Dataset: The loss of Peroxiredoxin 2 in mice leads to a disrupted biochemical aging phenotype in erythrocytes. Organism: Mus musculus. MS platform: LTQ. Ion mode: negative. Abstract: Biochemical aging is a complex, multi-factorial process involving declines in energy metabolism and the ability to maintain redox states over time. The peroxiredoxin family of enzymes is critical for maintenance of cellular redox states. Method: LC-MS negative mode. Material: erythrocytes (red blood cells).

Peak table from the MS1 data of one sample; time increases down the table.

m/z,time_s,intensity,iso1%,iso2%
242.4,367,6.0e3,-,-
474.6,367,5.7e3,-,-
442.9,367,4.6e3,-,-
692.9,367,4.3e3,-,-
905.8,367,3.9e3,-,-
579.7,367,3.6e3,-,-
435.3,367,3.5e3,-,-
376.4,367,3.4e3,-,-
258.3,367,2.3e3,-,-
776.2,367,1.2e4,-,-
723.5,367,1.2e4,-,-
381.4,367,9.7e3,-,-
638.6,367,7.7e3,-,-
802.9,367,7.3e3,-,-
594.9,367,6.1e3,-,-
259.2,367,5.6e3,-,-
358.5,367,5.5e3,-,-
178.2,367,5.5e3,-,-
579.1,367,5.1e3,-,-
428.4,367,4.6e3,-,-
907.0,367,4.3e3,-,-
457.3,367,3.2e3,-,-
303.2,367,3.1e3,-,-
218.2,367,3.1e3,-,-
208.2,367,2.8e3,-,-
351.3,368,8.1e3,-,-
707.5,368,7.6e3,-,-
692.2,368,6.8e3,-,-
722.7,368,6.4e3,-,-
612.0,368,5.3e3,-,-
802.3,368,4.9e3,-,-
568.6,368,4.9e3,-,-
680.2,368,4.8e3,-,-
327.4,368,4.7e3,-,-
206.2,368,4.1e3,-,-
386.6,368,3.1e3,-,-
273.2,368,2.6e3,-,-
504.3,368,2.6e3,-,-
443.5,368,2.5e3,-,-
819.5,368,1.4e4,-,-
774.6,368,9.7e3,49,-
872.0,368,8.6e3,-,-
691.4,368,6.3e3,-,-
120.2,368,6.3e3,-,-
534.8,368,6.1e3,-,-
868.4,368,5.9e3,69,-
477.5,368,5.9e3,-,-
508.5,368,5.7e3,-,-
398.5,368,5.3e3,-,-
710.5,368,4.3e3,-,-
204.4,368,4.1e3,-,-
883.3,368,4.1e3,-,-
340.4,368,3.8e3,-,-
493.6,368,3.5e3,-,-
851.1,368,3.4e3,-,-
496.5,368,2.9e3,-,-
433.4,368,2.7e3,-,-
716.2,368,2.5e3,-,-
298.3,369,1.2e4,-,-
359.5,369,1.2e4,30,27
187.2,369,1.1e4,-,-
659.6,369,8.3e3,-,-
689.8,369,6.4e3,-,-
694.4,369,6.1e3,-,-
225.2,369,6.0e3,-,-
393.0,369,5.5e3,-,-
394.6,369,5.0e3,-,-
235.2,369,2.9e3,-,-
625.0,369,2.9e3,-,-
422.5,369,2.8e3,-,-
765.2,369,8.7e3,-,-
679.3,369,5.7e3,-,-
419.5,369,5.7e3,-,-
463.1,369,3.3e3,-,-
391.3,369,3.2e3,-,-
827.3,369,2.8e3,-,-
706.9,369,6.7e3,-,-
676.6,369,6.5e3,-,-
902.9,369,5.0e3,-,-
869.8,369,4.2e3,-,-
609.5,369,3.8e3,-,-
736.7,369,3.5e3,-,-
748.5,369,2.9e3,-,-
176.1,369,2.9e3,-,-
901.8,369,2.8e3,-,-
725.3,369,2.5e3,-,-
216.2,369,2.3e3,-,-
514.5,369,1.6e3,-,-
858.0,370,1.3e4,-,-
767.5,370,8.1e3,55,-
374.4,370,8.0e3,-,-
375.2,370,6.0e3,-,-
661.8,370,4.7e3,-,-
751.5,370,4.2e3,-,-
354.9,370,4.2e3,-,-
679.8,370,4.0e3,-,-
192.2,370,3.6e3,-,-
338.4,370,3.2e3,-,-
196.2,370,2.8e3,-,-
427.0,370,2.6e3,-,-
696.9,370,2.3e3,-,-
893.8,370,2.3e3,-,-
282.4,370,7.0e3,-,-
667.0,370,6.2e3,67,-
607.0,370,5.5e3,-,-
652.6,370,4.9e3,-,-
626.3,370,4.5e3,-,-
627.5,370,4.1e3,-,-
421.6,370,3.9e3,-,-
598.4,370,3.4e3,-,-
837.1,371,9.8e3,-,-
507.5,371,7.1e3,-,-
808.1,371,6.7e3,-,-
709.2,371,5.6e3,-,-
329.7,371,5.0e3,-,-
677.6,371,4.5e3,-,-
845.0,371,4.2e3,-,-
678.6,371,4.1e3,-,-
303.4,371,4.1e3,-,-
850.2,371,3.9e3,-,-
625.8,371,3.2e3,-,-
280.4,371,3.1e3,-,-
554.3,371,2.6e3,-,-
426.2,371,2.4e3,-,-
664.7,371,9.0e3,-,-
708.8,371,7.6e3,-,-
693.6,371,5.7e3,-,-
423.4,371,5.6e3,-,-
505.0,371,5.5e3,-,-
597.4,371,5.2e3,-,-
915.4,371,4.7e3,-,-
903.7,371,4.5e3,-,-
431.5,371,4.3e3,-,-
806.9,371,4.1e3,-,-
624.8,371,4.0e3,-,-
272.3,371,3.8e3,-,-
226.2,371,3.7e3,-,-
521.5,371,3.5e3,-,-
811.3,371,3.4e3,-,-
247.1,371,2.5e3,-,-
674.5,371,2.3e3,-,-
734.3,372,8.4e3,50,-
637.8,372,8.0e3,-,-
372.6,372,7.5e3,-,-
723.0,372,5.8e3,68,-
666.7,372,5.6e3,-,-
680.8,372,4.9e3,-,-
242.2,372,4.4e3,-,-
296.4,372,3.5e3,-,-
482.4,372,3.4e3,-,-
549.3,372,3.0e3,-,-
712.6,372,2.7e3,-,-
310.5,372,2.3e3,-,-
840.4,372,2.2e3,-,-
236.4,372,2.0e3,-,-
553.4,372,2.0e3,-,-
329.2,372,7.7e3,-,-
606.6,372,6.5e3,-,-
691.4,372,5.6e3,-,-
607.7,372,5.4e3,-,-
504.6,372,4.2e3,-,-
623.6,372,3.8e3,-,-
413.7,372,3.6e3,-,-
930.0,372,3.5e3,-,-
204.2,372,3.0e3,-,-
221.1,372,3.0e3,-,-
541.4,372,2.7e3,-,-
224.2,372,2.5e3,-,-
462.4,372,2.4e3,-,-
377.4,372,2.4e3,-,-
305.2,372,2.3e3,-,-
392.3,372,7.6e3,37,-
212.2,372,6.1e3,-,-
795.7,372,4.8e3,-,-
373.5,372,4.6e3,-,-
752.6,372,3.7e3,-,-
611.5,372,3.1e3,-,-
538.9,372,3.1e3,-,-
237.2,372,2.7e3,-,-
274.8,372,2.7e3,-,-
577.5,372,2.6e3,-,-
563.6,372,2.5e3,-,-
491.4,372,1.9e3,-,-
642.5,372,1.7e3,-,-
845.6,373,1.2e4,-,-
463.9,373,5.4e3,-,-
188.2,373,5.0e3,-,-
382.6,373,4.8e3,-,-
794.9,373,3.6e3,-,-
438.6,373,3.4e3,-,-
582.4,373,2.2e3,-,-
776.8,373,1.3e4,-,-
570.1,373,9.2e3,34,-
584.0,373,8.5e3,-,-
877.6,373,6.6e3,-,-
667.5,373,5.4e3,-,-
824.3,373,5.2e3,59,-
803.4,373,4.7e3,-,-
142.3,373,3.9e3,-,-
902.6,373,3.0e3,-,-
